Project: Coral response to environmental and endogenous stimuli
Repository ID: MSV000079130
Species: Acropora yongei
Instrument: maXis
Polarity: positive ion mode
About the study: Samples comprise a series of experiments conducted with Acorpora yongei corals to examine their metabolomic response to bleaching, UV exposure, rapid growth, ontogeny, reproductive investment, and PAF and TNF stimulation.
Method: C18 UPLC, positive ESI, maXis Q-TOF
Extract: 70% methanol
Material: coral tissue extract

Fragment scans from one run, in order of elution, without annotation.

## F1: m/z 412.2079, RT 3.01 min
# strong [> 20 %]
184.073
# medium [5–20 %]
91.055 95.044 104.108 110.074 119.079 120.082 129.102 137.093 140.066 148.060 170.098 173.030 185.080 186.017 193.128 197.124 211.130 224.138 229.151 230.145 237.120 246.065 252.089 260.198 278.144 285.975 292.898 314.858 327.134 341.238 343.200 356.237 357.873 359.139 368.874

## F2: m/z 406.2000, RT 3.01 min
# strong [> 20 %]
104.106 193.978 235.178 360.154 404.231
# medium [5–20 %]
114.094 129.102 130.051 131.065 133.087 160.076 181.968 186.126 191.070 215.136 228.078 240.139 243.102 246.100 251.155 252.077 252.114 259.150 274.195 276.120 296.105 298.150 300.050 303.178 314.975 325.143 329.843 354.125 364.123 389.752 398.697

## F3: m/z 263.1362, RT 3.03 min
# strong [> 20 %]
103.053 116.071 120.079 121.050 140.002 145.015 182.933 192.954
# medium [5–20 %]
101.950 110.074 120.974 121.085 122.068 125.985 128.019 128.987 130.081 134.942 136.928 138.039 140.151 140.911 143.119 145.107 147.113 149.087 165.067 177.102 178.998 187.064 198.929 200.927 206.031 235.957 251.177 253.057

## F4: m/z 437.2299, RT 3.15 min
# strong [> 20 %]
437.236
# medium [5–20 %]
110.076 120.080 129.105 141.104 152.142 154.080 155.080 157.094 169.051 173.136 183.146 195.096 199.120 200.121 201.000 207.072 225.110 239.113 267.078 280.935 307.179 312.940 323.147 327.091 330.888 335.134 337.075 339.666 345.213 354.830 357.888 380.224 390.848 395.675 417.202

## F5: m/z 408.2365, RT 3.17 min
# strong [> 20 %]
188.108 201.065 296.116 387.221 408.238
# medium [5–20 %]
50.964 92.057 102.057 114.092 129.102 130.067 135.081 152.056 158.133 169.134 170.062 181.092 201.096 221.014 221.100 306.089 306.141 313.057 322.886 341.235 348.170 350.703 351.208 359.708 361.281 362.291 373.214 388.190 388.276 390.239 403.461

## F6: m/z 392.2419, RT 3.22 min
# strong [> 20 %]
172.097 362.719 392.245
# medium [5–20 %]
116.070 119.066 129.070 144.101 162.072 185.137 199.187 211.115 217.137 243.131 244.140 253.142 255.140 257.074 270.199 290.177 290.685 290.970 298.189 300.677 306.699 317.686 320.719 321.207 324.791 326.697 334.915 335.217 335.712 343.197 343.725 383.736 386.249

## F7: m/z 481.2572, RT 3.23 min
# strong [> 20 %]
481.262
# medium [5–20 %]
56.912 115.029 127.034 127.088 130.047 172.095 177.038 177.995 188.023 202.062 228.108 229.116 237.104 238.141 239.088 261.114 280.095 282.141 287.005 301.043 308.915 315.166 326.102 331.102 343.178 344.241 355.174 363.185 384.899 386.720 414.848 421.163 460.284 479.205 479.279

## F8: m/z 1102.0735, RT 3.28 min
# strong [> 20 %]
181.086 943.991 944.996 955.416
# medium [5–20 %]
180.019 182.086 183.089 295.106 297.161 323.122 455.811 747.775 793.072 820.680 827.788 838.121 841.633 842.892 916.862 933.679 945.979 952.564 956.573

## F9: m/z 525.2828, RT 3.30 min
# strong [> 20 %]
525.288
# medium [5–20 %]
105.111 128.964 129.103 158.105 169.098 170.096 170.972 181.091 201.121 209.090 221.105 226.114 235.110 247.093 248.029 265.104 267.126 313.162 324.651 325.132 344.148 380.220 395.426 395.913 397.478 399.154 410.260 417.088 429.148 462.845 494.273 497.273 514.280 518.309 519.302

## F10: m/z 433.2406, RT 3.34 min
# strong [> 20 %]
120.079 129.101 169.135 189.123 197.128 217.130 286.172
# medium [5–20 %]
105.036 115.086 116.154 119.020 123.093 125.075 126.056 129.070 145.056 156.083 163.130 164.117 181.078 187.146 198.127 213.060 223.060 225.119 257.068 261.107 272.103 286.965 287.117 287.176 288.981 293.079 293.103 327.112 365.377

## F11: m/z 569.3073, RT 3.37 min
# strong [> 20 %]
213.157 269.134 569.312
# medium [5–20 %]
129.097 133.064 179.003 181.089 184.068 184.098 185.166 197.083 199.114 219.045 261.191 316.124 318.148 325.129 351.117 352.136 353.171 357.113 368.966 370.929 379.441 388.201 393.296 404.873 415.140 420.412 431.849 441.242 445.764 446.193 521.804 522.195 548.220

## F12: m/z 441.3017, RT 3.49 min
# strong [> 20 %]
116.070 185.165 213.159 229.151
# medium [5–20 %]
110.099 120.080 123.042 127.032 129.106 132.063 154.164 157.009 157.094 162.046 165.098 175.079 184.776 186.174 199.180 214.170 216.932 227.176 231.058 245.186 251.089 253.101 255.097 268.090 279.157 285.111 316.999 329.167 339.113 357.075 439.183 439.258
